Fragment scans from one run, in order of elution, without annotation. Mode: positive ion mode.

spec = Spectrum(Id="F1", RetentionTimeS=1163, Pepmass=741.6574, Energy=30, ms2=[
    (678.4211, 999),
    (84.0205, 944),
    (712.5165, 842),
    (421.7407, 838),
    (369.1051, 749)
])

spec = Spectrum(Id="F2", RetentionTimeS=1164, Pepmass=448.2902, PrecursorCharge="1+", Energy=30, ms2=[
    (88.1118, 999),
    (60.8586, 108),
    (87.4537, 102),
    (57.4650, 102),
    (136.7520, 95),
    (100.4477, 95),
    (256.2119, 95),
    (66.5591, 94),
    (147.0349, 87)
])

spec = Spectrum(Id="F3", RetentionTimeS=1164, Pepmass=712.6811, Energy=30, ms2=[
    (694.6774, 999),
    (197.0807, 653),
    (310.3094, 604),
    (83.0853, 428),
    (292.3009, 408),
    (81.0701, 390),
    (537.4774, 368),
    (135.1170, 346),
    (380.2296, 299),
    (121.1017, 297),
    (246.3082, 296),
    (140.8525, 263)
])

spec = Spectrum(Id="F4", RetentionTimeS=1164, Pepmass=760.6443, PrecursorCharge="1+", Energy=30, ms2=[
    (89.0594, 999),
    (133.0860, 885),
    (519.4432, 799),
    (88.1123, 732),
    (184.0724, 659),
    (80.0965, 513)
])

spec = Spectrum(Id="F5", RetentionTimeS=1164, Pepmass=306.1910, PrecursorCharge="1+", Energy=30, ms2=[
    (155.4693, 999),
    (261.4588, 883),
    (103.6495, 775),
    (133.9099, 773)
])

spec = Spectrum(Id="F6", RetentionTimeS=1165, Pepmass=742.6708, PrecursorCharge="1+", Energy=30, ms2=[
    (79.7348, 999),
    (129.3464, 957),
    (78.4127, 941),
    (214.7306, 929),
    (178.4946, 915)
])

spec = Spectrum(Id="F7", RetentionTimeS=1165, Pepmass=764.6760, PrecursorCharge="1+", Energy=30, ms2=[
    (102.1276, 999),
    (283.9119, 29),
    (86.0283, 29),
    (601.4897, 28)
])

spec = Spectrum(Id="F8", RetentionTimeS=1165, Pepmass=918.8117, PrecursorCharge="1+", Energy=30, ms2=[
    (209.0165, 999),
    (290.6760, 912),
    (107.7956, 848),
    (104.3987, 835),
    (205.3321, 819),
    (452.2956, 809)
])

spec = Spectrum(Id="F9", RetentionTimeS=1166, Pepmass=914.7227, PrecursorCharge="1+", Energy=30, ms2=[
    (595.4761, 999),
    (577.5222, 884),
    (159.1165, 714),
    (119.0856, 606),
    (161.1325, 579),
    (109.1012, 559),
    (121.1004, 551),
    (184.0725, 550),
    (107.0853, 532),
    (117.0695, 470),
    (601.5133, 437),
    (105.0702, 433),
    (131.0862, 420),
    (285.2217, 408),
    (147.1186, 401),
    (297.0582, 388),
    (359.2204, 385)
])

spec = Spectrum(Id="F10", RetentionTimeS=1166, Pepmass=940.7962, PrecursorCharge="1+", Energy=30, ms2=[
    (204.1293, 999),
    (334.6516, 909),
    (108.0254, 851),
    (330.4659, 847),
    (412.6063, 844),
    (144.3202, 727)
])

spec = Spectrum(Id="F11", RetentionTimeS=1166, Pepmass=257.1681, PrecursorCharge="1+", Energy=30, ms2=[
    (257.1680, 999),
    (163.0649, 150),
    (158.2248, 132),
    (53.4229, 117),
    (169.3964, 111)
])

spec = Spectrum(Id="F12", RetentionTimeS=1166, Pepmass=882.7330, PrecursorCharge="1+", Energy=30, ms2=[
    (741.6723, 999),
    (585.1659, 616),
    (715.6331, 542),
    (287.9375, 538),
    (125.9996, 528),
    (378.8364, 503)
])

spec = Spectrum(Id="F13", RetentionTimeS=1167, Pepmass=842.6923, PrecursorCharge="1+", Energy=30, ms2=[
    (197.0811, 999),
    (198.0859, 940),
    (184.0741, 782),
    (109.1008, 614),
    (768.2598, 552),
    (95.0852, 526),
    (149.1318, 509),
    (699.5648, 488),
    (387.0291, 481)
])

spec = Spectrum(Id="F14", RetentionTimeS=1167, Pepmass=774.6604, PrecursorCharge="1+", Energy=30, ms2=[
    (518.4328, 999),
    (532.4451, 987),
    (109.1012, 935),
    (121.1007, 887),
    (546.4619, 752),
    (135.1172, 736),
    (95.0855, 595),
    (506.4336, 584),
    (123.1170, 517),
    (83.0861, 506),
    (505.4216, 480),
    (184.0724, 443),
    (297.2452, 432),
    (206.9772, 342),
    (105.9064, 317)
])

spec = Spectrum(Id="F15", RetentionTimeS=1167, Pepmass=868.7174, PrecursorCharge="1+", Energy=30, ms2=[
    (133.0759, 999),
    (184.0734, 270),
    (542.4120, 207),
    (527.5892, 206),
    (122.1011, 200),
    (443.3067, 188),
    (236.9412, 183),
    (347.3535, 181)
])

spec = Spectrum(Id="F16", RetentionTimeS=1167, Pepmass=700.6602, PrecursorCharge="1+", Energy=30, ms2=[
    (197.0808, 999),
    (105.0005, 867),
    (95.0854, 443),
    (88.1124, 350),
    (121.1013, 303),
    (324.7827, 270),
    (111.9332, 268),
    (317.7596, 254)
])

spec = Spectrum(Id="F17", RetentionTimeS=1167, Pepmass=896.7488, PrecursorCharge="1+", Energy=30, ms2=[
    (102.1274, 999),
    (896.7394, 339),
    (628.4913, 62),
    (538.9543, 54),
    (208.7730, 49),
    (426.3217, 49),
    (239.1544, 46)
])

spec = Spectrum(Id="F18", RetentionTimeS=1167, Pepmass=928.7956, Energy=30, ms2=[
    (589.5171, 999),
    (399.8075, 424),
    (109.1928, 405),
    (102.6422, 401),
    (152.1045, 398),
    (322.6378, 384),
    (152.2579, 384)
])

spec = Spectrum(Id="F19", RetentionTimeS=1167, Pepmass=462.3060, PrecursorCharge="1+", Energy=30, ms2=[
    (88.1119, 999),
    (102.1276, 389),
    (58.9023, 107),
    (243.2741, 105)
])

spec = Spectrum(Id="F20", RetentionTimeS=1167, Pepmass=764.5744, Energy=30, ms2=[
    (102.1275, 999),
    (294.2185, 37),
    (109.1006, 35),
    (149.1335, 33),
    (377.1953, 29)
])

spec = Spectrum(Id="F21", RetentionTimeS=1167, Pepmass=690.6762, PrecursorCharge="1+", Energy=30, ms2=[
    (88.1125, 999),
    (356.7563, 773),
    (465.5704, 631),
    (265.7542, 623)
])

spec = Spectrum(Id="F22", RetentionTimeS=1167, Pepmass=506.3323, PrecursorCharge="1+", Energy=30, ms2=[
    (88.1118, 999),
    (102.1277, 168),
    (172.7344, 111),
    (72.3470, 110),
    (76.2565, 100),
    (55.5233, 88),
    (79.3165, 86)
])

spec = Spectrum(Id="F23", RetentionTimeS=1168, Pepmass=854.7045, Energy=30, ms2=[
    (247.8962, 999),
    (521.5684, 977),
    (343.3867, 939),
    (172.9045, 859)
])

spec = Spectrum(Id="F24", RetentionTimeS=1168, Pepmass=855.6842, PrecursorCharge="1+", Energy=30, ms2=[
    (855.6738, 999),
    (587.5069, 541),
    (95.0856, 326),
    (255.0885, 317),
    (109.1009, 290),
    (123.0797, 288),
    (194.9845, 288)
])

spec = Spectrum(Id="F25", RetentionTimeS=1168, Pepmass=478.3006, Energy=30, ms2=[
    (88.1119, 999)
])

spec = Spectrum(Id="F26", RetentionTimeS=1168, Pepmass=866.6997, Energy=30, ms2=[
    (120.5863, 999),
    (325.1660, 917),
    (159.1741, 908),
    (162.7021, 789),
    (113.5719, 761)
])

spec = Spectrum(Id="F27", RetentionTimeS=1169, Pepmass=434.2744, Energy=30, ms2=[
    (88.1119, 999),
    (74.0962, 152),
    (75.5636, 149),
    (97.0644, 147),
    (58.6469, 125),
    (51.0945, 123),
    (65.5844, 117)
])

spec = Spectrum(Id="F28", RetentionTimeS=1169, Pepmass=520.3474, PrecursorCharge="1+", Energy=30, ms2=[
    (88.1117, 999),
    (102.1279, 351),
    (476.1403, 192),
    (171.1729, 182)
])

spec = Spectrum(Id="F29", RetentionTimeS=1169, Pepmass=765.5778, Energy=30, ms2=[
    (102.1274, 999),
    (522.4564, 77),
    (521.4539, 71),
    (108.9998, 70)
])

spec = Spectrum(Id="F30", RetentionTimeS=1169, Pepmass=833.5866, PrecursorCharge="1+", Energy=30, ms2=[
    (88.1121, 999),
    (184.0733, 586),
    (452.1209, 337),
    (92.9914, 311),
    (354.7520, 308)
])

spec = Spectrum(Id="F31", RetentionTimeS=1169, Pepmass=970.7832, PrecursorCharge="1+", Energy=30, ms2=[
    (563.5019, 999),
    (310.3094, 385),
    (914.6544, 98),
    (564.5127, 87),
    (123.1162, 80),
    (123.1508, 73),
    (156.0460, 70),
    (696.5296, 69)
])

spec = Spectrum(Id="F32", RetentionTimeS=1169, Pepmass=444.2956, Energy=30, ms2=[
    (88.1117, 999),
    (102.1277, 472),
    (240.5469, 219),
    (228.8328, 205),
    (51.4224, 199),
    (252.3714, 180),
    (64.4248, 180)
])

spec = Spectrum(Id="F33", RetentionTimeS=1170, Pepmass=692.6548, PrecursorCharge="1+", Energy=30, ms2=[
    (88.1122, 999),
    (205.3650, 687),
    (100.9212, 609),
    (117.2343, 597),
    (258.9609, 564),
    (213.5264, 542),
    (82.5035, 520)
])

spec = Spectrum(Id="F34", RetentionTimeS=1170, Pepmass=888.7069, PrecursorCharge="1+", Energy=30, ms2=[
    (95.0857, 999),
    (575.5027, 805),
    (184.0732, 782),
    (121.1015, 722),
    (109.1007, 675),
    (145.1020, 633),
    (576.5038, 608),
    (131.0856, 589),
    (133.1021, 488),
    (119.0861, 463),
    (105.0699, 457),
    (283.2277, 444),
    (313.0894, 389),
    (100.0259, 371)
])

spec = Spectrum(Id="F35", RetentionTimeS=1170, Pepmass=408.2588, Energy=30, ms2=[
    (88.1119, 999),
    (195.1244, 721),
    (129.3928, 664),
    (203.1392, 641),
    (180.7538, 626),
    (77.4482, 566),
    (53.0866, 517)
])

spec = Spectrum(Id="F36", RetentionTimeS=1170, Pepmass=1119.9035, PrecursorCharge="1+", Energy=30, ms2=[
    (625.5197, 999),
    (341.3048, 449),
    (310.3109, 279),
    (608.2591, 212),
    (236.8401, 192),
    (204.2489, 175)
])

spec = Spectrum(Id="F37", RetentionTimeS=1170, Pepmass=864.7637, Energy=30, ms2=[
    (121.1013, 999),
    (95.0852, 817),
    (407.7037, 683),
    (796.3336, 575),
    (117.8797, 514)
])

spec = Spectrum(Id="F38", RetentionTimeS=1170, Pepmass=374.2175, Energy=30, ms2=[
    (88.1121, 999),
    (58.2735, 293),
    (354.2612, 274),
    (311.4408, 251),
    (328.1966, 250),
    (98.5842, 248),
    (70.6034, 243),
    (125.4379, 221),
    (94.3747, 212)
])

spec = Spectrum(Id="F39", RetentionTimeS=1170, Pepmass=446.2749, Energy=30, ms2=[
    (88.1120, 999),
    (102.1273, 259),
    (157.9894, 184),
    (66.5348, 166),
    (72.7938, 160),
    (115.4072, 144),
    (53.4966, 135)
])

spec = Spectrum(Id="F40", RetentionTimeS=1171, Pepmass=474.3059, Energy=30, ms2=[
    (88.1120, 999),
    (344.7094, 235),
    (77.9690, 219),
    (156.9098, 217),
    (125.0609, 198),
    (239.1191, 185)
])

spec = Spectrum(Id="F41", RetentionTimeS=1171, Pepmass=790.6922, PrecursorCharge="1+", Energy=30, ms2=[
    (184.0728, 999),
    (94.2620, 561),
    (89.0599, 530),
    (110.7405, 477),
    (241.0439, 473)
])

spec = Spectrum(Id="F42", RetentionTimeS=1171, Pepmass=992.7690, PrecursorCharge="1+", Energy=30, ms2=[
    (748.9153, 999),
    (829.9504, 959),
    (639.9525, 873),
    (167.0810, 750)
])

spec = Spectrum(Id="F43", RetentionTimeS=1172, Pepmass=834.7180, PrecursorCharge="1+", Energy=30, ms2=[
    (133.0866, 999),
    (220.2066, 868),
    (89.0593, 861),
    (127.3497, 712)
])

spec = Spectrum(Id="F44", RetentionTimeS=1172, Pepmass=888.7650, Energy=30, ms2=[
    (95.0856, 999),
    (575.5078, 690),
    (135.1164, 667),
    (131.0861, 612),
    (133.1011, 607),
    (184.0738, 548),
    (201.1653, 497),
    (173.1322, 484),
    (121.1008, 458),
    (119.0857, 439),
    (569.4597, 426),
    (157.1003, 418),
    (238.2767, 381),
    (107.0855, 370),
    (159.1176, 355)
])

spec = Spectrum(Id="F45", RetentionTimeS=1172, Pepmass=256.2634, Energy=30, ms2=[
    (256.2633, 999),
    (194.0095, 205),
    (126.9628, 108),
    (96.0443, 99),
    (127.1306, 94)
])

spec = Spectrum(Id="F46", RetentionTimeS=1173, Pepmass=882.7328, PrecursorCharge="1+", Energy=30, ms2=[
    (342.9323, 999),
    (228.0888, 897),
    (427.9028, 879)
])

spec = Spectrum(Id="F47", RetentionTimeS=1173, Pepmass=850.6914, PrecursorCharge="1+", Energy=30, ms2=[
    (95.0855, 999),
    (537.4861, 719),
    (531.4362, 719),
    (121.1010, 696),
    (147.1166, 684),
    (117.0700, 604),
    (109.1010, 578),
    (184.0751, 559),
    (131.0851, 558),
    (93.0698, 492),
    (135.1170, 470),
    (123.1166, 434),
    (97.1011, 417),
    (137.1332, 404),
    (159.1176, 385),
    (218.0810, 384),
    (125.0956, 377)
])

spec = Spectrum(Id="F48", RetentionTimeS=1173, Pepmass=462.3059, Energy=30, ms2=[
    (88.1117, 999),
    (102.1276, 462),
    (139.9617, 152),
    (102.9628, 138)
])

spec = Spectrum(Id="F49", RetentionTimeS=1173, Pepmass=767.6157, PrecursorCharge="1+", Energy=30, ms2=[
    (767.6178, 999),
    (102.1277, 264)
])

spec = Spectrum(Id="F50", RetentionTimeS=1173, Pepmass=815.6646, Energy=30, ms2=[
    (184.0730, 999),
    (157.5538, 419)
])

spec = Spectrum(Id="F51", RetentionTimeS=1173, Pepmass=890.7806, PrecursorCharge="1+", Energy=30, ms2=[
    (95.0856, 999),
    (119.0857, 746),
    (571.4664, 725),
    (93.0697, 719),
    (109.1019, 677),
    (587.5010, 659),
    (121.1013, 631),
    (184.0744, 539),
    (131.0849, 533),
    (201.1628, 480),
    (145.1014, 460),
    (133.1012, 443),
    (162.1959, 415),
    (377.3296, 411),
    (250.8141, 359)
])

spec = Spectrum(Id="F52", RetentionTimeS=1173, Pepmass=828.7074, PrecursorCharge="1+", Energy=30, ms2=[
    (184.0737, 999),
    (135.1512, 636),
    (160.0349, 530)
])

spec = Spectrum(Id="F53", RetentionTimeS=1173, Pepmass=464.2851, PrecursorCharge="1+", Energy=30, ms2=[
    (74.0964, 999),
    (88.1120, 407),
    (102.1278, 143),
    (125.8580, 114)
])

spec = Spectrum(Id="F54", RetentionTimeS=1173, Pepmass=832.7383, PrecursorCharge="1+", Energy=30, ms2=[
    (88.1121, 999),
    (102.1274, 985),
    (184.0736, 957),
    (804.0075, 580),
    (807.2617, 551),
    (171.8607, 455)
])

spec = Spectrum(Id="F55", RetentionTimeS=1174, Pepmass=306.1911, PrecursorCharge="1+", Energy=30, ms2=[
    (159.1270, 999),
    (50.5591, 915),
    (117.5588, 907)
])

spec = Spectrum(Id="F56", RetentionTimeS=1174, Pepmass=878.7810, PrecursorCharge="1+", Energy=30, ms2=[
    (95.0853, 999),
    (575.5063, 785),
    (563.5038, 566),
    (105.0699, 539),
    (587.5069, 524),
    (121.1008, 471),
    (93.0700, 464),
    (299.2604, 460),
    (561.4941, 435),
    (161.1327, 421),
    (119.0860, 387),
    (145.1013, 383),
    (184.0732, 339),
    (558.4529, 329),
    (100.1007, 302),
    (102.0121, 275),
    (275.8911, 256)
])

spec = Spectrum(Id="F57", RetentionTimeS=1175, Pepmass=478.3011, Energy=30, ms2=[
    (88.1118, 999)
])

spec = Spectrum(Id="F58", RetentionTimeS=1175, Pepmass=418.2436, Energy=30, ms2=[
    (88.1119, 999),
    (102.1276, 210),
    (76.9194, 199),
    (187.1539, 179)
])

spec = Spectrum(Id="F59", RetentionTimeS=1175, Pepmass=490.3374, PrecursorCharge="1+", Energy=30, ms2=[
    (88.1118, 999),
    (243.7655, 168),
    (74.0964, 158),
    (270.9419, 142)
])

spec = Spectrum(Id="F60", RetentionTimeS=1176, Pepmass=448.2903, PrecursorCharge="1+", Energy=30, ms2=[
    (88.1119, 999),
    (102.1283, 146),
    (74.0965, 128),
    (296.8253, 86)
])

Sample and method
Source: Caenorhabditis elegans
Mass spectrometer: Thermo Orbitrap ID-X Tribrid
Material: whole worms (day 1 adults)
Medium: NGM plates with OP50, 51 mM NaCl
Time: day 1 adult
Method: positive mode lipidomics, C18
Genotype: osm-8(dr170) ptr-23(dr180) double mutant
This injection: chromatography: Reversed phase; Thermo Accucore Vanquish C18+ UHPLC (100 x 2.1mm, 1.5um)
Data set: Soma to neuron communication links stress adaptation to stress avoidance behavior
